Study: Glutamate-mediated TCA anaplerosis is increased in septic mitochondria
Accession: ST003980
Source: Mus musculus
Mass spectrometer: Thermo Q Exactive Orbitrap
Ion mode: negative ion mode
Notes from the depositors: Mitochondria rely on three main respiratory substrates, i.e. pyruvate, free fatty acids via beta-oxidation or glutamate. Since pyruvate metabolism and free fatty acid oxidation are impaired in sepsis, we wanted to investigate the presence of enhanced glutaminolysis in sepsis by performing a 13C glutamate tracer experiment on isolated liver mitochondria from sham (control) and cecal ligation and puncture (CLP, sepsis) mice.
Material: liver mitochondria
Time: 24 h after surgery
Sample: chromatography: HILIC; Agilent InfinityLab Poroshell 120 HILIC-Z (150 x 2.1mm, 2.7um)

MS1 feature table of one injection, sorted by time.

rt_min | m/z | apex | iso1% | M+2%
23.07 | 86.061 | 2.7e5 | - | -
23.09 | 209.166 | 4.2e6 | - | -
23.09 | 270.244 | 3.2e6 | - | -
23.09 | 196.135 | 1.3e6 | - | -
23.09 | 390.287 | 2.0e5 | 34 | -
23.10 | 168.994 | 3.9e5 | - | -
23.13 | 229.145 | 2.2e5 | 15 | -
23.15 | 241.106 | 3.3e6 | - | -
23.17 | 196.135 | 2.5e6 | 12 | -
23.21 | 352.248 | 2.9e5 | 25 | -
23.22 | 103.040 | 3.9e6 | - | -
23.22 | 226.145 | 3.0e6 | 13 | -
23.22 | 369.277 | 4.5e5 | - | -
23.22 | 142.124 | 4.4e5 | - | -
23.22 | 182.083 | 2.3e5 | - | -
23.23 | 191.156 | 3.6e5 | 12 | -
23.24 | 274.203 | 6.1e5 | 15 | -
23.28 | 432.578 | 3.0e5 | 38 | -
23.31 | 232.044 | 5.0e6 | 13 | 5
23.31 | 103.040 | 4.3e6 | - | -
23.31 | 75.009 | 6.5e5 | - | -
23.31 | 159.099 | 2.2e5 | - | -
23.32 | 209.130 | 1.9e6 | 12 | -
23.32 | 185.130 | 3.1e5 | 13 | -
23.39 | 228.161 | 2.3e6 | 11 | -
23.39 | 284.224 | 5.4e5 | 18 | -
23.40 | 185.119 | 5.6e5 | 13 | -
23.44 | 231.114 | 5.1e5 | 11 | -
23.45 | 212.980 | 3.3e6 | - | -
23.45 | 285.255 | 4.2e5 | - | -
23.45 | 249.125 | 2.6e5 | 17 | -
23.49 | 258.135 | 5.7e5 | - | -
23.50 | 443.350 | 4.2e5 | - | -
23.50 | 214.145 | 2.2e5 | - | -
23.52 | 375.279 | 2.5e6 | 22 | 32
23.52 | 499.413 | 2.5e6 | 29 | -
23.52 | 402.299 | 2.2e5 | - | -
23.55 | 385.308 | 6.2e5 | 24 | -
23.56 | 103.040 | 4.0e6 | - | -
23.57 | 224.130 | 3.4e5 | 13 | -
23.61 | 169.087 | 2.1e5 | - | -
23.63 | 73.030 | 6.5e5 | - | -
23.64 | 228.125 | 1.1e6 | 12 | -
23.64 | 170.119 | 4.2e5 | 9 | -
23.66 | 552.440 | 5.1e5 | 35 | -
23.67 | 168.990 | 3.7e6 | - | -
23.67 | 376.136 | 4.2e5 | 19 | -
23.68 | 294.133 | 1.6e6 | 13 | -
23.68 | 73.030 | 1.4e6 | 3 | -
23.68 | 200.130 | 4.2e5 | - | -
23.71 | 173.119 | 3.3e5 | - | -
23.75 | 353.282 | 2.0e6 | 21 | 2
23.75 | 127.077 | 2.4e5 | - | -
23.79 | 245.140 | 5.0e5 | - | -
23.79 | 270.172 | 2.6e5 | 20 | -
23.80 | 128.108 | 2.6e6 | - | -
23.81 | 201.114 | 8.2e5 | - | -
23.82 | 784.148 | 2.0e5 | 35 | -
23.83 | 168.990 | 2.5e6 | - | -
23.83 | 94.030 | 8.2e5 | - | -
23.83 | 244.986 | 1.9e5 | - | -
23.84 | 103.040 | 4.0e6 | - | -
23.84 | 122.025 | 8.1e5 | - | -
23.85 | 566.455 | 5.0e5 | 37 | -
23.85 | 436.221 | 3.9e5 | 19 | -
23.87 | 227.143 | 5.7e5 | 9 | 18
23.87 | 352.175 | 2.6e5 | - | -
23.87 | 126.093 | 2.5e5 | - | -
23.88 | 390.152 | 1.4e6 | 16 | -
23.88 | 475.280 | 1.3e6 | 22 | -
23.88 | 170.119 | 8.8e5 | 12 | -
23.88 | 453.298 | 8.0e5 | 26 | -
23.88 | 408.238 | 5.4e5 | 23 | -
23.88 | 311.123 | 3.2e5 | - | -
23.88 | 472.156 | 3.0e5 | 22 | -
23.88 | 296.188 | 2.9e5 | 24 | -
23.88 | 386.256 | 2.8e5 | - | -
23.88 | 97.030 | 2.1e5 | - | -
23.90 | 254.140 | 3.6e5 | - | -
23.90 | 388.271 | 2.7e5 | 25 | -
23.96 | 299.027 | 2.8e5 | - | -
23.97 | 168.990 | 1.8e6 | - | -
23.99 | 197.119 | 2.5e5 | - | -
23.99 | 281.188 | 2.0e5 | - | -
24.01 | 213.139 | 2.0e5 | - | -
24.01 | 293.138 | 6.7e5 | 17 | -
24.02 | 129.092 | 2.2e5 | - | -
24.04 | 171.103 | 8.6e5 | - | -
24.04 | 97.066 | 3.1e5 | - | -
24.04 | 111.082 | 2.0e5 | - | -
24.05 | 140.080 | 3.5e6 | 5 | -
24.05 | 194.155 | 7.1e5 | - | -
24.05 | 71.050 | 2.5e5 | - | -
24.06 | 168.990 | 1.6e6 | - | -
24.06 | 318.185 | 2.8e5 | - | -
24.06 | 509.361 | 2.0e5 | - | -
24.07 | 342.229 | 5.4e5 | 20 | -
24.11 | 85.030 | 2.3e6 | 4 | -
24.11 | 211.140 | 2.1e5 | - | -
24.12 | 241.156 | 2.1e5 | - | -
